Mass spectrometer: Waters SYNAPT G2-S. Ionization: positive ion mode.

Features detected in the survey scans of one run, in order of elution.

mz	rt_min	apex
341.012	21.42	5.2e2
333.047	21.47	6.2e2
269.097	21.47	5.1e2
763.202	21.56	5.5e2
333.034	21.56	5.2e2
985.254	21.59	6.0e2
215.253	21.59	4.9e2
74.930	21.60	7.8e2
873.250	21.60	7.6e2
614.168	21.60	5.8e2
753.222	21.60	5.7e2
949.266	21.60	5.4e2
215.251	21.65	5.2e2
693.165	21.66	5.6e2
356.065	21.66	5.5e2
332.298	21.66	6.6e2
1132.291	21.67	1.0e3
114.891	21.67	1.0e3
376.350	21.67	5.0e2
366.403	21.67	5.0e2
503.097	21.67	6.5e2
688.193	21.67	6.5e2
837.220	21.67	6.0e2
1059.267	21.67	6.0e2
332.971	21.67	5.8e2
503.101	21.74	6.7e2
346.127	21.77	4.9e2
286.305	21.81	5.0e2
256.959	21.81	6.8e2
332.922	21.82	5.3e2
948.266	21.84	7.0e2
766.252	21.84	4.9e2
542.554	21.89	5.6e2
333.059	21.89	5.3e2
516.525	21.90	5.7e2
515.226	21.90	5.3e2
516.233	21.91	7.9e2
571.590	21.99	5.1e2
149.023	22.02	9.6e2
538.154	22.02	9.6e2
402.402	22.02	8.8e2
537.163	22.02	6.0e2
836.210	22.06	8.0e2
570.588	22.06	9.8e2
488.501	22.06	7.9e2
128.116	22.12	7.1e2
1058.277	22.12	9.9e2
947.267	22.18	6.6e2
124.085	22.19	6.0e2
155.972	22.23	4.9e2
985.256	22.27	5.6e2
349.323	22.28	5.4e2
710.193	22.33	9.1e2
124.023	22.34	5.0e2
183.190	22.44	6.9e2
226.104	22.44	5.6e2
332.972	22.45	5.3e2
570.586	22.46	1.0e3
614.165	22.46	6.0e2
327.194	22.46	4.9e2
346.125	22.46	5.2e2
149.023	22.47	9.4e2
949.265	22.49	5.6e2
332.296	22.49	5.4e2
253.113	22.50	5.4e2
947.268	22.54	6.1e2
202.177	22.54	6.7e2
243.285	22.54	6.0e2
688.195	22.54	5.7e2
875.249	22.67	5.5e2
324.144	22.68	6.1e2
332.999	22.68	5.6e2
332.960	22.68	5.6e2
1133.294	22.68	5.3e2
710.191	22.70	8.3e2
763.205	22.70	6.5e2
356.063	22.70	5.1e2
721.491	22.77	5.0e2
149.025	22.77	8.2e2
80.947	22.77	6.1e2
515.226	22.77	5.7e2
688.194	22.78	8.3e2
346.304	22.78	8.1e2
280.090	22.78	5.5e2
402.406	22.95	5.5e2
570.590	22.99	6.3e2
346.340	22.99	5.5e2
1059.269	22.99	6.1e2
415.030	22.99	5.1e2
163.039	22.99	5.0e2
762.191	23.00	5.7e2
324.730	23.00	5.0e2
948.266	23.00	9.2e2
440.206	23.00	6.0e2
332.944	23.00	5.3e2
985.264	23.00	5.2e2
875.250	23.03	7.7e2
571.588	23.03	7.7e2
538.155	23.15	9.4e2
333.042	23.15	5.0e2
